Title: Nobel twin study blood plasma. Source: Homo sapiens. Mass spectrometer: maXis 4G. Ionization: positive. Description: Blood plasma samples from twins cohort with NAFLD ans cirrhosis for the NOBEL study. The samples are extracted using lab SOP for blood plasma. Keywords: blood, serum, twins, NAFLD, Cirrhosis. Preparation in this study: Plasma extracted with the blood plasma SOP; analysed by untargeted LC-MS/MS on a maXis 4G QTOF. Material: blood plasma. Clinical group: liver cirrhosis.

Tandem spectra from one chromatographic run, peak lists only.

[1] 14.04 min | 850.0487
86.0939 9
125.0001 12
146.9831 26
184.0724 82
186.1272 11
206.0566 9
214.1437 9
295.1533 8
297.0890 10
305.9819 10
313.1909 8
319.9347 9
347.8640 9
431.8682 8
562.5266 8
589.5201 10
599.4933 17
731.4995 9
778.5457 8
781.5525 9
782.5673 16
784.5892 11
794.5609 15
808.0012 100
808.9980 19
847.6951 9
848.2837 10
848.5385 26

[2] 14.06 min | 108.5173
78.9983 100
106.0120 44

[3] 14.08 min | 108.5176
80.9388 65
85.7903 59
104.6460 100

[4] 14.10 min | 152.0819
82.0661 13
82.9435 16
110.0699 12
111.0295 12
118.9647 67
119.9662 12
123.0449 14
123.0907 13
125.0817 13
128.9641 9
133.9296 13
134.0744 14
135.9242 10
150.1094 14
152.0847 100

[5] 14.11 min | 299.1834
143.9554 4
180.9841 7
194.0468 7
194.0956 6
196.9398 6
218.8420 4
251.2135 7
254.1515 6
255.2885 6
262.1953 3
296.6852 3
299.1829 100

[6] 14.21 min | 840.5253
83.0868 4
146.9810 23
184.0723 100
185.0730 8
227.1301 6
231.9897 4
559.5151 6
577.5125 10
599.4988 12
613.6049 4
654.6036 7
723.5004 8
724.4921 4
782.5049 5
782.5631 16
783.4959 5
783.5283 5
783.5695 4
784.5483 4
836.6113 10
836.6645 4
837.5725 6
837.6241 8
838.0623 7
838.4659 5
838.5100 6
838.6144 7
840.5229 18

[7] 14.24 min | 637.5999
98.0801 11
100.1110 9
101.0724 100
102.0735 12
146.1095 9
234.9592 14
241.0938 11
268.2976 11
271.1609 9
282.2685 10
283.2875 11
291.0738 12
301.0313 11
360.3695 13
373.0482 12
374.8380 11
375.1403 11
391.2222 10
416.8389 10
451.0033 13
454.2773 9
507.3500 10
537.5311 14
577.4040 10
618.6176 15
621.4068 10
634.6703 10
635.5569 10

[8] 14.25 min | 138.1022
80.9456 18
82.0271 8
83.0706 7
97.0766 8
108.0537 9
111.0925 9
121.0774 12
138.1004 100

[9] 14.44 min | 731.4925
80.9467 1
86.0963 2
124.9986 8
184.0734 89
185.0704 2
186.0841 2
308.2997 1
338.2694 1
392.3017 1
481.3005 1
495.2690 2
668.3683 1
685.4471 7
686.2238 1
686.4389 72
687.3599 3
687.4423 100
688.4451 16
689.4474 3
691.4166 1
693.4432 1
705.4625 2
713.9806 1
728.5675 1
728.9581 1
729.3861 1
729.6091 8
729.9692 1

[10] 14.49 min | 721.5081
125.0034 2
146.9808 2
157.0984 2
179.1078 2
184.0724 23
307.1052 3
327.0800 3
327.1956 2
383.1405 3
440.2046 2
495.2733 3
496.2586 2
497.2671 2
542.4875 6
543.4982 3
551.3198 3
552.3281 2
607.3809 3
663.4515 11
664.4565 6
685.3473 3
685.4366 100
686.4355 24
703.4541 2
718.5358 2
718.5841 3
719.0284 2
721.5095 6

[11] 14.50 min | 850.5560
86.0962 16
124.9361 9
146.9818 64
184.0757 23
186.1061 11
187.0956 11
188.1171 15
190.1093 14
191.1251 13
246.9197 11
419.2593 10
454.9578 10
478.3247 13
577.5214 21
599.4998 34
600.5171 24
723.5008 23
736.4895 10
781.5820 13
782.5821 100
783.5049 10
783.5707 36
784.5604 12
807.9925 44
848.4992 19
848.5699 27
848.6724 12
850.5514 58

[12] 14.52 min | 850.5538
86.0951 23
146.9816 57
164.9925 7
182.1321 6
184.0720 54
235.1582 6
504.3558 7
523.9675 10
577.5357 6
578.5338 11
599.4989 18
600.5000 26
723.5132 25
724.5067 11
725.5334 6
778.5493 9
782.5670 100
783.5737 39
784.5677 12
790.5654 8
807.9984 32
810.6565 9
829.2728 7
846.6423 12
848.5581 10
848.6501 15
848.8517 6
850.5524 53

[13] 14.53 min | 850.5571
146.9817 45
184.0735 9
185.0782 4
189.1136 6
265.2508 5
438.5308 7
577.5182 17
577.5693 5
578.5333 7
597.4863 9
599.5088 25
600.5125 4
723.4882 14
724.4982 8
779.5405 5
780.5111 5
780.5684 5
781.5542 6
782.5684 100
783.5758 42
784.5656 8
794.5989 5
807.9990 9
846.6207 5
847.6396 5
848.5452 8
848.6531 8
850.5585 39

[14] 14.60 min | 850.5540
86.0972 8
146.9815 56
184.0738 14
226.9519 2
467.2526 4
478.3254 2
575.5042 3
577.5184 25
578.5182 8
579.5168 2
596.4758 3
599.5020 27
600.5012 17
601.5087 4
666.6419 2
723.4943 18
724.4986 14
778.5507 2
780.5447 7
782.4873 4
782.5676 100
783.5718 36
784.5845 12
808.0132 4
847.6482 2
848.5533 4
848.6006 2
850.5547 30

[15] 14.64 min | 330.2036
83.0595 7
124.0864 13
125.0756 3
148.0846 4
165.1129 25
166.1161 3
185.8711 3
202.9072 4
206.8777 4
207.1246 100
208.1333 6
209.1332 3
220.8867 3
228.8849 4
230.1326 6
254.1630 2
263.8970 3
266.0574 3
276.8675 3
286.8859 4
287.8770 3
289.1716 3
295.8932 2
306.9094 2
308.8915 4
309.8923 5
328.3069 3
330.2035 13

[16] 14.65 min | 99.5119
78.9994 19
79.9951 2
83.9965 2
84.9918 1
86.9415 1
87.9564 1
88.0038 74
89.0010 9
93.0008 2
95.9662 1
97.0093 100
98.0068 19

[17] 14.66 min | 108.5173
79.0000 60
88.0053 96
89.0044 22
93.0002 34
97.0068 84
97.9497 16
98.0132 100
100.0149 29
106.0131 88

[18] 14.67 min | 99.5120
76.9307 1
78.9991 17
79.9968 3
83.9957 4
88.0042 72
89.0023 14
93.0010 1
97.0092 100
97.1305 1
98.0074 19

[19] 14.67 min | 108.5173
75.9441 11
78.9991 17
85.0070 13
88.0038 100
88.9420 13
97.0092 78
97.9972 16
98.0137 87
106.0132 26

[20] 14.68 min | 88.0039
78.9992 53
88.0033 100

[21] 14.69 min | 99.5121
78.9984 19
79.9963 3
83.9975 2
88.0042 63
89.0031 15
97.0092 100
98.0067 20

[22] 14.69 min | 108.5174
78.9995 16
80.9405 4
88.0049 14
88.9995 12
92.9489 7
97.0096 50
98.0135 100
105.0377 13
106.0116 11
107.0154 13

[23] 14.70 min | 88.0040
83.8733 100
85.0178 30
88.0056 65

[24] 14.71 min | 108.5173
77.9988 14
78.0254 19
83.9977 16
88.0003 13
93.0015 32
95.0298 14
97.0077 35
97.9487 12
97.9901 11
98.0130 100
99.9939 4
100.9751 15
105.0377 9
106.0142 56

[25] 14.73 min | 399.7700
83.0858 6
86.0974 11
163.0155 19
181.0255 9
184.0735 20
200.8803 5
214.9167 6
258.0357 8
294.1711 8
304.2949 5
310.7775 6
313.2096 10
315.2195 6
321.2110 45
331.2179 20
337.2021 8
339.2196 100
340.2192 11
355.2212 7
357.2316 48
358.0539 5
358.8268 5
371.2654 7
371.2945 8
379.2597 6
379.3107 6
382.7359 5
399.7726 23

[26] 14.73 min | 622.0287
140.9747 4
185.9477 3
186.9619 3
199.0020 3
212.9174 4
225.9295 4
226.9826 3
243.9385 3
245.9362 5
247.9300 3
259.8136 3
265.9921 3
267.9406 4
331.9504 5
336.9492 4
343.1619 3
393.9691 4
399.7671 3
415.9732 4
423.2871 3
446.7578 3
476.0045 4
489.4455 3
507.1841 3
530.5521 3
540.0079 12
558.0233 6
622.0264 100

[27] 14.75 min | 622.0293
129.9619 3
196.8975 3
227.9223 5
228.9125 3
243.9289 4
245.9384 4
247.9340 3
265.9433 5
267.9434 5
287.0479 3
289.9447 3
291.9378 4
306.9839 4
308.9338 3
311.9452 4
409.6928 3
411.9801 3
412.3084 3
450.1458 3
457.9824 3
475.6880 3
477.9921 4
478.9915 3
540.0090 14
540.9893 3
558.0230 5
619.9385 3
622.0280 100

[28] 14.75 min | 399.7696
86.0951 20
163.0134 18
179.0289 13
204.8862 11
234.9537 13
249.8320 15
264.8623 12
282.3259 13
298.9913 14
307.3528 13
312.8994 12
321.2137 24
331.2157 46
335.1923 25
337.2129 20
338.2085 16
339.2219 100
344.7502 12
348.3691 13
353.4202 12
357.2289 61
358.2279 22
361.3213 12
377.8835 12
380.8950 14
397.7440 14
397.8724 12
399.7712 27

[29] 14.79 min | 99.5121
87.0026 96
88.0038 100
89.0045 24
97.0119 49
98.0045 36

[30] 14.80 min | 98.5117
81.9606 16
82.9947 14
87.0053 100
88.0038 25
88.0247 15
95.0081 3
95.0284 15
96.0106 79
97.0113 33

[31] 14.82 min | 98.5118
77.9991 54
79.0144 9
79.9907 11
82.9958 10
86.0072 8
87.0043 100
87.9993 9
96.0087 90
97.0105 29

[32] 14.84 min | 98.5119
77.9984 37
78.9992 7
82.9958 6
87.0044 100
87.0269 5
87.0566 3
88.0025 11
88.0249 6
90.9456 4
92.9452 7
94.9891 7
95.0086 8
95.9330 3
96.0093 70
96.0353 7
96.9943 5

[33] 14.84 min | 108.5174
77.9975 26
79.0206 10
82.9971 14
84.0026 6
86.0071 9
87.0041 100
87.1059 5
90.9461 5
93.0093 5
96.0087 66
96.0328 6
97.0245 11
98.0156 21
99.0109 18
99.9453 5
105.0154 17
105.1119 4

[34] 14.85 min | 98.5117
74.9983 7
77.9988 58
82.9971 3
86.9173 6
87.0040 100
87.0266 6
88.0043 18
89.9607 5
90.9462 2
96.0104 90
96.0349 22
97.0094 28

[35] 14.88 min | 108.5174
74.9992 5
77.0006 4
77.0192 3
77.9989 23
79.9347 3
80.0758 3
82.9955 3
86.0049 6
86.0202 9
87.0036 100
90.9036 6
90.9450 6
95.0106 4
96.0085 54
97.0108 4
97.0293 4
97.9908 6
98.0137 17
98.9090 3
99.0135 6
100.8796 5
104.9918 3
105.0136 6
105.0400 7
105.0800 2
106.0303 6

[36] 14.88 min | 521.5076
117.9829 11
156.8887 11
214.1027 10
265.9574 10
271.9180 10
280.7943 11
282.8038 11
283.7540 11
313.0226 10
348.8960 11
368.2318 10
378.1131 10
388.7501 12
395.4836 12
397.7723 19
411.7932 12
438.7944 14
451.4858 28
462.5374 11
470.0110 13
484.3243 10
498.4955 100
498.7607 10
498.9982 24
507.5002 78
507.6992 13
507.9978 30
516.9944 10

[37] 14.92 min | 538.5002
95.0077 9
141.0306 10
167.9369 13
247.9279 12
264.8687 9
330.9646 10
346.9753 11
395.4779 12
424.4584 9
433.9397 16
451.4959 17
453.9617 14
461.4057 8
473.3227 9
476.7389 10
481.4323 10
491.4197 9
498.4938 94
498.9879 20
499.2042 12
507.4970 100
507.9969 45
509.9944 11
511.0314 9
516.4946 14
519.5036 10
520.0177 12
527.0395 9

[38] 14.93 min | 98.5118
77.0198 3
77.9993 9
82.9983 6
86.0049 4
86.9379 3
87.0042 93
87.0587 3
87.9456 3
88.0025 2
88.1092 2
89.0032 3
90.9457 7
95.0107 8
96.0093 100
96.0526 3
97.0088 13

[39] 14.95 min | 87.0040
77.9992 7
79.9415 4
82.9405 4
82.9955 4
84.9588 39
87.0040 100

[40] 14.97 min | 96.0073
77.0018 2
77.9993 25
78.9838 3
79.9386 3
81.9293 2
81.9599 4
81.9984 5
82.9949 3
84.0186 3
84.9468 3
86.0046 8
87.0042 100
87.0288 5
90.9892 4
94.0579 3
96.0096 43

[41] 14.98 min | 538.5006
135.9368 15
192.0054 14
324.9021 15
333.8177 12
349.7516 13
379.0691 18
392.8184 15
424.7374 14
435.7874 13
436.8078 12
457.2848 16
459.0923 13
463.3061 16
493.1364 16
497.8475 13
498.4992 31
499.2151 14
499.8533 13
500.9963 38
507.5108 36
508.0082 32
510.0020 100
516.1024 19
516.9925 12
518.9971 54
519.5055 44
519.6901 16
528.0158 12

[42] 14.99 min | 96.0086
77.0033 2
77.9984 34
82.9942 5
85.0059 3
86.0067 8
87.0040 100
90.9491 3
91.0496 2
94.0626 5
96.0080 29

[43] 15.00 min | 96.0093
76.9998 5
77.9984 17
82.9966 18
86.0059 6
87.0039 100
87.0527 1
87.0743 3
89.9404 3
92.0438 3
96.0089 51

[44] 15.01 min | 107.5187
77.0003 2
77.9989 24
81.9359 7
82.9964 2
86.0075 8
86.9680 2
87.0043 100
87.1041 2
88.9317 18
89.9412 2
90.9477 2
93.0141 2
95.0086 2
96.0085 21
97.0085 2
97.9320 3
98.0094 3
99.0136 7
105.0134 2
105.0380 2
105.9353 8
